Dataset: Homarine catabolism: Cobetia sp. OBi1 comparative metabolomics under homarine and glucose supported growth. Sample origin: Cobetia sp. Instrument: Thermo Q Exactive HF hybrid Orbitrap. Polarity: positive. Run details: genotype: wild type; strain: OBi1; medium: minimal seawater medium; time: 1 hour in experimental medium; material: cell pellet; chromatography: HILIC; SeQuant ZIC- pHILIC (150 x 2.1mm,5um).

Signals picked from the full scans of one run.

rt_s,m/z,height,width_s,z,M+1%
296,120.081,2.0e6,24,1,8
296,431.100,1.9e5,26,-,-
297,166.086,3.4e6,24,1,10
297,367.094,2.2e5,208,1,8
297,103.055,1.8e5,23,1,12
297,292.014,1.2e5,216,-,-
298,257.113,1.3e5,24,-,-
304,174.137,1.4e5,24,-,-
308,62.061,2.4e5,27,-,-
311,60.064,1.4e5,24,-,-
312,273.109,4.7e5,8,1,11
312,64.016,1.9e5,66,-,-
313,405.152,4.2e5,12,1,24
314,93.058,4.2e5,6,-,-
314,78.035,2.4e5,7,-,-
314,235.913,1.4e5,50,-,-
315,84.064,4.0e5,309,-,-
316,297.085,9.6e5,51,1,14
316,71.061,1.1e5,124,-,-
316,227.075,1.1e5,10,-,-
317,116.047,1.1e5,8,-,-
317,124.087,1.0e5,11,-,-
318,81.045,1.1e5,12,-,-
319,138.011,1.2e5,5,-,-
320,176.011,1.4e5,10,-,-
320,313.059,1.2e5,10,-,-
320,227.071,1.1e5,5,-,-
320,84.058,1.0e5,6,-,-
322,137.934,3.8e5,17,-,-
325,138.474,1.9e5,13,-,-
325,98.090,1.6e5,8,-,-
325,308.161,1.5e5,21,-,-
325,137.903,3.8e5,14,-,-
325,138.205,2.2e5,15,-,-
326,349.143,1.5e5,38,-,-
327,78.035,5.5e5,19,-,-
327,138.176,3.7e5,6,-,-
328,92.050,2.7e5,38,-,-
330,138.091,2.8e5,5,-,-
330,120.064,2.1e5,27,-,-
332,138.478,7.5e5,22,-,-
332,138.099,2.2e5,9,-,-
333,140.059,3.4e6,45,1,12
333,119.061,2.8e6,43,-,-
333,143.084,4.1e5,37,-,-
334,91.042,4.1e5,38,-,-
334,95.072,1.9e5,33,-,-
334,280.131,1.7e5,21,-,-
334,234.132,1.3e5,6,-,-
334,87.092,1.1e5,13,-,-
335,96.045,1.7e6,45,-,-
335,79.042,3.0e5,30,-,-
336,137.047,2.3e5,18,-,-
337,279.128,1.1e6,27,-,-
337,92.037,5.2e5,567,-,-
338,78.035,6.4e5,9,-,-
338,571.180,1.3e5,5,-,-
339,71.061,1.1e5,11,-,-
340,275.103,8.9e7,29,1,15
340,94.066,5.3e7,32,1,6
340,196.108,1.9e7,52,1,10
340,278.122,2.6e6,28,-,-
340,93.058,1.3e6,41,-,-
341,187.123,3.1e6,28,1,17
341,97.084,9.6e5,27,-,-
341,412.150,4.9e5,14,-,-
341,199.127,4.1e5,37,-,-
341,118.065,3.6e5,47,-,-
341,98.091,2.6e5,19,-,-
341,227.070,2.2e5,31,-,-
342,138.055,9.0e8,46,1,8
342,141.074,1.5e7,47,-,-
342,142.080,4.9e6,46,-,-
342,231.113,3.7e6,27,1,17
342,139.052,3.5e6,47,-,-
342,368.160,2.6e5,12,-,-
342,313.058,1.2e5,8,-,-
343,95.063,2.8e5,28,-,-
343,278.112,1.1e5,6,-,-
344,137.634,8.7e5,27,-,-
344,138.477,7.2e5,8,-,-
344,137.047,2.1e5,15,-,-
344,80.050,1.2e5,53,-,-
345,78.035,5.6e5,8,-,-
345,138.175,4.7e5,26,-,-
345,140.055,2.6e5,31,-,-
345,211.144,2.5e5,30,-,-
345,138.100,1.5e5,4,-,-
346,142.077,1.0e6,43,-,-
347,138.140,4.3e5,5,-,-
348,137.638,1.9e5,16,-,-
349,197.106,2.4e5,48,-,-
351,138.206,2.1e5,13,-,-
352,160.037,8.2e5,58,-,-
352,313.059,1.2e5,10,-,-
353,110.060,4.9e5,120,-,-
353,84.058,1.0e5,11,-,-
353,137.970,5.6e5,5,-,-
353,138.142,2.2e5,5,-,-
354,78.035,3.7e5,6,-,-
